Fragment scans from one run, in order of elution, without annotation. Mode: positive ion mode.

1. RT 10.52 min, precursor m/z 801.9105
# >50%
798.892 / 798.550 / 554.374 / 525.357 / 496.336 / 467.314 / 438.293 / 175.136 / 117.095
# 15-50%
798.225 / 795.548 / 783.879 / 679.466 / 496.836

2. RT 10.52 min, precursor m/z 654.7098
# >50%
651.947 / 651.700 / 651.447
# 15-50%
652.441 / 652.197
# <15%
652.948 / 652.701 / 554.378 / 460.299 / 402.265 / 226.955 / 175.136 / 158.968 / 117.095

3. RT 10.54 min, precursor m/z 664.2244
# >50%
662.702 / 662.449
# 15-50%
621.414 / 584.389 / 554.877 / 554.378 / 525.353 / 409.268 / 402.258 / 389.254 / 233.178 / 226.955 / 175.136 / 87.049

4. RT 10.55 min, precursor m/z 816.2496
# >50%
814.538 / 438.287 / 431.282 / 409.271 / 233.177 / 186.127 / 175.133 / 157.128 / 117.095
# 15-50%
576.386 / 496.331 / 467.312 / 389.253 / 99.084

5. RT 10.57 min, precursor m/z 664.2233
# >50%
662.710 / 662.453 / 554.371 / 525.351 / 496.327 / 467.310 / 438.288 / 409.271 / 226.957 / 117.095
# 15-50%
584.386 / 583.400 / 555.355 / 87.048

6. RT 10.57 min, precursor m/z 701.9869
# >50%
699.975 / 699.726 / 699.476 / 699.229 / 698.971
# 15-50%
700.477 / 700.223 / 698.451 / 688.714 / 226.954 / 158.967
# <15%
583.392 / 525.852 / 175.140

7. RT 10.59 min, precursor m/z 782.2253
# >50%
737.507 / 621.424 / 612.416 / 563.379 / 554.376 / 525.352 / 505.338 / 496.332 / 467.314 / 447.299 / 438.293 / 409.273 / 175.137 / 117.095

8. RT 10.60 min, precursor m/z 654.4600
# >50%
652.201 / 651.950 / 651.700 / 651.448
# 15-50%
652.703 / 652.448
# <15%
554.873 / 525.351 / 504.333 / 431.291 / 226.956 / 216.926 / 175.137 / 117.096

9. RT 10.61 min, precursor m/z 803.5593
# >50%
803.560
# 15-50%
525.356 / 496.336 / 467.312 / 438.292
# <15%
795.548 / 737.505 / 679.461 / 583.397 / 554.374 / 438.792 / 409.271 / 380.249 / 175.137

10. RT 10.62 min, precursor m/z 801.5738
# >50%
795.548 / 737.505 / 679.465 / 621.423 / 554.379 / 525.356 / 505.335 / 496.336 / 467.314 / 438.291 / 409.271 / 175.137 / 157.127 / 117.096

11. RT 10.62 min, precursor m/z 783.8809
# >50%
783.881
# 15-50%
467.315 / 438.293 / 409.270
# <15%
679.464 / 554.380 / 525.357 / 505.339 / 496.335 / 447.295 / 438.795 / 389.255 / 175.137 / 117.096

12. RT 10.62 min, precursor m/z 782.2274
# >50%
737.500 / 679.459 / 563.378 / 554.380 / 525.358 / 496.338 / 467.315 / 447.297 / 438.292 / 409.270 / 389.258 / 233.180 / 175.138 / 117.096

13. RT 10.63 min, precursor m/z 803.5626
# >50%
803.562
# 15-50%
795.550 / 525.354 / 505.338 / 496.334 / 467.315 / 447.295 / 438.296 / 409.270 / 117.095
# <15%
737.507 / 583.398 / 496.836 / 380.246

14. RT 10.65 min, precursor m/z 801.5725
# >50%
795.546 / 737.504 / 621.417 / 554.373 / 525.355 / 505.336 / 496.335 / 467.310 / 447.295 / 438.288 / 409.271 / 389.251 / 157.127 / 117.095

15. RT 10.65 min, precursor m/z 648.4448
# >50%
648.445
# 15-50%
646.430 / 645.195
# <15%
646.932 / 644.941 / 554.377 / 525.352 / 467.311 / 447.296 / 438.796 / 409.269 / 380.249 / 313.203 / 117.095

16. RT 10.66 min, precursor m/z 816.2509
# >50%
814.538 / 518.348 / 489.327 / 467.313 / 460.304 / 447.297 / 438.295 / 431.284 / 233.181 / 175.137 / 117.097
# 15-50%
737.509 / 496.335 / 186.129

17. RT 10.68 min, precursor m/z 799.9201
# >50%
795.545 / 737.501 / 525.351 / 505.336 / 496.330 / 467.310 / 447.295 / 438.289 / 409.772 / 409.267 / 175.136 / 117.095
# 15-50%
563.375 / 467.813

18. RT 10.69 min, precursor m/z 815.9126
# >50%
547.874 / 525.350 / 518.344 / 496.328 / 489.318 / 467.309 / 460.803 / 460.307 / 438.292 / 175.138 / 157.124 / 157.110 / 117.094 / 115.080

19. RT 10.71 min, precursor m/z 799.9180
# >50%
795.547 / 737.500 / 679.458 / 583.395 / 554.369 / 525.351 / 496.335 / 467.310 / 447.296 / 438.289 / 409.269 / 389.253 / 175.137 / 117.095

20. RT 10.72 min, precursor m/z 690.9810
# >50%
688.718 / 688.467 / 688.221
# 15-50%
689.454 / 689.220 / 688.968 / 687.966 / 226.956
# <15%
677.699 / 583.390 / 496.332 / 467.313 / 438.783 / 99.084

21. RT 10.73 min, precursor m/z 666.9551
# >50%
666.953
# 15-50%
496.333 / 409.267 / 226.956 / 117.094
# <15%
641.441 / 583.392 / 555.865 / 554.374 / 526.349 / 467.307 / 447.296 / 438.290 / 158.968

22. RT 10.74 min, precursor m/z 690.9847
# >50%
688.968 / 688.717 / 688.470 / 688.223 / 687.970
# 15-50%
689.452 / 689.220 / 226.954 / 216.928 / 175.135 / 117.095
# <15%
554.876 / 409.264 / 158.968

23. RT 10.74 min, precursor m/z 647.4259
# >50%
647.426 / 645.187 / 644.942 / 644.688 / 644.438
# 15-50%
645.437 / 554.876 / 496.330 / 467.312 / 447.295 / 438.293 / 409.268 / 117.095 / 87.047

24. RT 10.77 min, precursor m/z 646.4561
# >50%
644.941 / 644.689 / 644.437
# 15-50%
554.381 / 496.336 / 467.318 / 447.297 / 438.287 / 409.273 / 380.246 / 117.096
# <15%
583.394 / 525.350 / 389.253

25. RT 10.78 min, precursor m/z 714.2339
# >50%
714.236
# 15-50%
710.737
# <15%
712.481 / 711.482 / 710.486 / 621.422 / 583.390 / 505.335 / 496.332 / 467.308 / 453.293 / 409.274 / 313.203 / 99.085

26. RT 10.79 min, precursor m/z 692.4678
# >50%
692.471
# 15-50%
689.465 / 688.972 / 226.956 / 175.136 / 117.095
# <15%
689.222 / 679.462 / 583.392 / 540.362 / 496.330 / 438.291 / 157.126 / 133.090

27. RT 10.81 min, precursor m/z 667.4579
# >50%
667.458
# 15-50%
621.418 / 496.335 / 467.315 / 226.954 / 175.137 / 117.095
# <15%
554.375 / 545.369 / 525.353 / 439.278 / 389.253 / 158.969 / 87.049

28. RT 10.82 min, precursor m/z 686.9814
# >50%
679.466 / 666.952 / 666.454 / 621.419 / 612.420 / 525.356 / 467.312 / 460.300 / 438.293 / 409.266 / 380.249 / 175.138 / 157.125 / 117.094

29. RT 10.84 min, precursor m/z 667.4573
# >50%
667.455
# 15-50%
380.250 / 226.956 / 158.968 / 117.095 / 87.049
# <15%
612.414 / 583.400 / 525.355 / 496.330 / 467.310 / 447.297 / 389.261 / 313.201

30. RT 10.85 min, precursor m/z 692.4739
# >50%
692.472
# 15-50%
689.454 / 688.974 / 226.956 / 117.097
# <15%
690.457 / 667.783 / 525.857 / 525.343 / 496.337 / 438.291 / 216.927 / 175.137 / 87.048

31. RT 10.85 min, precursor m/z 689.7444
# >50%
688.221 / 687.972
# 15-50%
583.403 / 554.377 / 467.316 / 438.289 / 395.254 / 226.956 / 117.095
# <15%
525.347 / 511.341 / 496.334 / 233.177 / 175.140

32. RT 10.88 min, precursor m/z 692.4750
# >50%
692.474
# 15-50%
689.451 / 226.955 / 117.094
# <15%
688.971 / 679.456 / 667.460 / 496.331 / 489.320 / 467.313 / 409.270 / 216.926 / 157.125 / 115.079

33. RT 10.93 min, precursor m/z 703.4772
# >50%
703.475
# 15-50%
496.335 / 467.315 / 226.954
# <15%
699.974 / 679.464 / 554.379 / 438.790 / 438.291 / 409.274 / 186.129 / 158.967 / 117.096 / 115.079

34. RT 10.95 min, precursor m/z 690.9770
# >50%
688.720 / 688.468 / 688.217 / 687.972
# 15-50%
689.449 / 688.975 / 583.397 / 554.371 / 525.347 / 496.337 / 467.309 / 438.297 / 226.952 / 175.138

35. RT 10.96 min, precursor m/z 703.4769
# >50%
703.476 / 226.955
# 15-50%
699.977 / 621.416 / 583.399 / 554.871 / 554.371 / 496.329 / 467.310 / 438.285 / 175.135 / 117.093
# <15%
525.359 / 233.176

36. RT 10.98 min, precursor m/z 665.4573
# >50%
662.948 / 226.955 / 158.966 / 87.049
# 15-50%
662.701 / 662.447 / 505.337 / 467.306 / 409.268 / 233.177 / 186.127 / 157.125 / 117.094 / 90.982

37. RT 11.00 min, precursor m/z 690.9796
# >50%
688.719 / 688.476 / 688.218 / 687.970
# 15-50%
689.449 / 688.972 / 687.474 / 554.878 / 467.311 / 438.289 / 389.252 / 226.957 / 175.136 / 117.096

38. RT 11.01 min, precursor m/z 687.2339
# >50%
548.358 / 526.352 / 525.352 / 496.331 / 447.295 / 438.294 / 409.269 / 233.176 / 226.953 / 186.128 / 175.138 / 117.094 / 87.047
# 15-50%
679.460

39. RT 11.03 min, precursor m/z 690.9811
# >50%
688.718 / 688.473 / 688.220 / 687.970
# 15-50%
689.447 / 688.968 / 687.471 / 635.415 / 554.875 / 467.311 / 438.288 / 226.954 / 216.925 / 117.095

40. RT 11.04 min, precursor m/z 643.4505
# >50%
640.914 / 640.411
# 15-50%
641.418 / 482.309 / 467.307
# <15%
641.927 / 525.347 / 496.339 / 482.815 / 453.297 / 438.795 / 438.288 / 409.272 / 175.038

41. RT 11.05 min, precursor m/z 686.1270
# >50%
686.123
# 15-50%
438.295 / 409.276 / 117.094 / 87.049
# <15%
683.446 / 679.461 / 525.359 / 496.335 / 467.813 / 467.311 / 380.256 / 216.925 / 175.137

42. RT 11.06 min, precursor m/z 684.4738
# >50%
681.717 / 681.465 / 681.215 / 680.965
# 15-50%
681.971 / 117.095 / 87.049
# <15%
682.218 / 670.213 / 233.178 / 226.956 / 203.129 / 186.131 / 157.126

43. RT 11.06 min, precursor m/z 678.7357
# >50%
677.216 / 676.971
# 15-50%
676.467 / 675.948 / 554.378 / 547.373 / 525.352 / 496.337 / 467.311 / 447.297 / 409.273 / 117.095
# <15%
583.401 / 389.256

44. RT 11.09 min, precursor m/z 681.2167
# >50%
681.216
# 15-50%
678.416 / 87.050
# <15%
679.466 / 677.714 / 554.378 / 525.360 / 467.318 / 438.296 / 409.274 / 380.248 / 175.139 / 157.126 / 117.096

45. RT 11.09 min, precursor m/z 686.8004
# >50%
686.802
# 15-50%
87.049
# <15%
670.458 / 612.415 / 525.364 / 496.334 / 467.315 / 447.294 / 417.251 / 409.272 / 371.246 / 203.132 / 175.137 / 117.096

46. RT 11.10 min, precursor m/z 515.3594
# >50%
515.361
# <15%
469.316 / 378.078 / 302.860 / 262.877 / 176.071 / 175.038 / 158.968 / 90.982

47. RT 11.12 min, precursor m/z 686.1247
# >50%
686.120
# 15-50%
87.049
# <15%
679.464 / 670.461 / 666.463 / 621.422 / 505.337 / 496.328 / 467.313 / 447.298 / 409.269 / 380.253 / 175.138 / 117.096

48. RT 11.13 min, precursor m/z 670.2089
# >50%
670.208
# 15-50%
667.794 / 667.455 / 667.206 / 667.103 / 666.958 / 666.710 / 226.953
# <15%
668.117 / 666.458 / 467.313 / 158.969 / 117.096 / 87.050

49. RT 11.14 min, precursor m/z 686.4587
# >50%
686.455
# 15-50%
87.048
# <15%
670.463 / 670.209 / 669.952 / 505.338 / 496.330 / 467.316 / 438.292 / 233.179 / 226.956 / 175.137 / 157.124 / 117.093

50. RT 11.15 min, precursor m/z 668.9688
# >50%
666.708 / 666.456 / 666.209 / 665.961 / 226.954
# 15-50%
667.452 / 667.216 / 667.104 / 666.961 / 666.771 / 525.346 / 505.339 / 158.967 / 87.048

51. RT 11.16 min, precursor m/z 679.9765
# >50%
677.464 / 677.411 / 677.215
# 15-50%
678.412 / 677.963 / 677.719 / 676.962 / 526.343 / 525.361 / 496.338 / 467.308 / 438.295 / 117.096 / 87.049

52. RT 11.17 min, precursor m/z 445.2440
# >50%
445.245
# 15-50%
443.331 / 399.238
# <15%
400.243 / 341.192 / 318.060 / 176.070 / 175.038 / 90.981

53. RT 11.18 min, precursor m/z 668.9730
# >50%
666.706 / 666.460 / 666.212 / 665.960 / 226.956
# 15-50%
667.452 / 667.205 / 667.111 / 666.961 / 666.775 / 525.355 / 467.311 / 158.970 / 87.049

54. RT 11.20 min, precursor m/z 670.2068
# >50%
670.207
# 15-50%
667.444 / 667.207 / 667.107 / 666.957 / 666.707 / 666.445 / 554.370 / 467.317 / 226.958 / 117.095
# <15%
525.352 / 175.135 / 158.967

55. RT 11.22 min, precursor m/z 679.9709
# >50%
677.456 / 677.406 / 677.213 / 676.961
# 15-50%
678.410 / 677.965 / 677.714 / 496.330 / 467.810 / 438.288 / 409.269 / 380.244 / 117.094
# <15%
526.344

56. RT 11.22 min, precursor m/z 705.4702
# >50%
705.461 / 703.725 / 703.476 / 703.226 / 702.972 / 226.954
# 15-50%
702.724 / 702.472 / 692.471 / 692.218 / 467.312 / 438.287 / 175.135 / 87.048

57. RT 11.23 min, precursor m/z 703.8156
# >50%
226.952 / 87.048
# 15-50%
583.391 / 496.339 / 467.306 / 447.292 / 438.288 / 409.271 / 380.247 / 203.128 / 186.125 / 175.137 / 158.968 / 117.094

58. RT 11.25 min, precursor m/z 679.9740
# >50%
677.456 / 677.405 / 677.215 / 676.965
# 15-50%
678.417 / 678.215 / 677.961 / 677.711 / 554.373 / 467.304 / 410.262 / 409.269 / 380.248 / 87.048

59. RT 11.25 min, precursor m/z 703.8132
# >50%
226.954 / 87.048
# 15-50%
692.215 / 612.407 / 591.386 / 583.383 / 554.370 / 505.333 / 409.272 / 389.257 / 203.130 / 175.137 / 158.968 / 117.095

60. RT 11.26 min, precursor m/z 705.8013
# >50%
705.801
# 15-50%
703.975 / 703.725 / 703.474 / 703.228 / 702.975 / 226.954 / 87.047
# <15%
702.728 / 525.851 / 438.287 / 203.129 / 158.969 / 117.094

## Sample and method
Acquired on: impact
Method: LC-MS C18 positive ESI, maXis Impact
Run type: blank
Tags: Chagas, fecal, Trypanosoma cruzi
Accession: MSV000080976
